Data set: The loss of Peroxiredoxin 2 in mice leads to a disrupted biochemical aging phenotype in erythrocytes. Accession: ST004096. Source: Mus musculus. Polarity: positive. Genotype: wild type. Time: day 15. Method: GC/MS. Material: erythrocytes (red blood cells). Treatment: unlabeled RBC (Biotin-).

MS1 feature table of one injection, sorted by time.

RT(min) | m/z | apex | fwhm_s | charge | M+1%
6.00 | 74.1 | 1.8e5 | 3 | - | -
6.00 | 66.0 | 1.3e5 | 1 | - | -
6.00 | 100.1 | 8.1e4 | 1 | - | -
6.00 | 99.1 | 7.9e4 | 2 | - | -
6.00 | 58.1 | 7.2e4 | 3 | - | -
6.00 | 79.1 | 6.2e4 | 1 | - | -
6.00 | 72.2 | 2.4e5 | 2 | - | -
6.00 | 130.1 | 1.7e5 | 1 | - | -
6.00 | 188.2 | 1.4e5 | 3 | - | -
6.00 | 131.2 | 1.1e5 | 2 | - | -
6.00 | 193.1 | 7.6e4 | 1 | - | -
6.00 | 78.1 | 6.4e4 | 2 | - | -
6.01 | 52.1 | 6.0e4 | 1 | - | -
6.01 | 145.5 | 1.0e5 | 2 | - | -
6.02 | 170.0 | 6.7e4 | 3 | - | -
6.03 | 192.2 | 1.8e5 | 2 | - | -
6.03 | 206.6 | 1.5e5 | 1 | - | -
6.03 | 123.2 | 6.4e4 | 1 | - | -
6.03 | 135.3 | 6.3e4 | 2 | - | -
6.03 | 177.0 | 6.1e4 | 2 | - | -
6.04 | 191.1 | 1.4e5 | 4 | - | -
6.04 | 179.2 | 1.0e5 | 1 | - | -
6.04 | 163.1 | 7.9e4 | 1 | - | -
6.04 | 105.1 | 6.7e4 | 1 | - | -
6.04 | 70.1 | 8.9e4 | 1 | - | -
6.05 | 69.0 | 1.7e5 | 2 | - | -
6.05 | 206.1 | 7.3e4 | 1 | - | -
6.05 | 95.8 | 6.0e4 | 2 | - | -
6.06 | 59.0 | 7.7e4 | 3 | - | -
6.08 | 146.3 | 9.6e4 | 2 | - | -
6.08 | 188.3 | 1.1e5 | 2 | - | -
6.09 | 96.2 | 8.3e4 | 2 | - | -
6.12 | 281.2 | 1.3e5 | 4 | - | -
6.13 | 70.2 | 9.6e4 | 1 | - | -
6.14 | 72.3 | 2.2e5 | 2 | - | -
6.14 | 169.5 | 1.8e5 | 1 | - | -
6.14 | 115.1 | 1.4e5 | 1 | - | -
6.14 | 114.1 | 1.1e5 | 2 | - | -
6.14 | 171.2 | 9.2e4 | 1 | - | -
6.14 | 143.1 | 7.3e4 | 1 | - | -
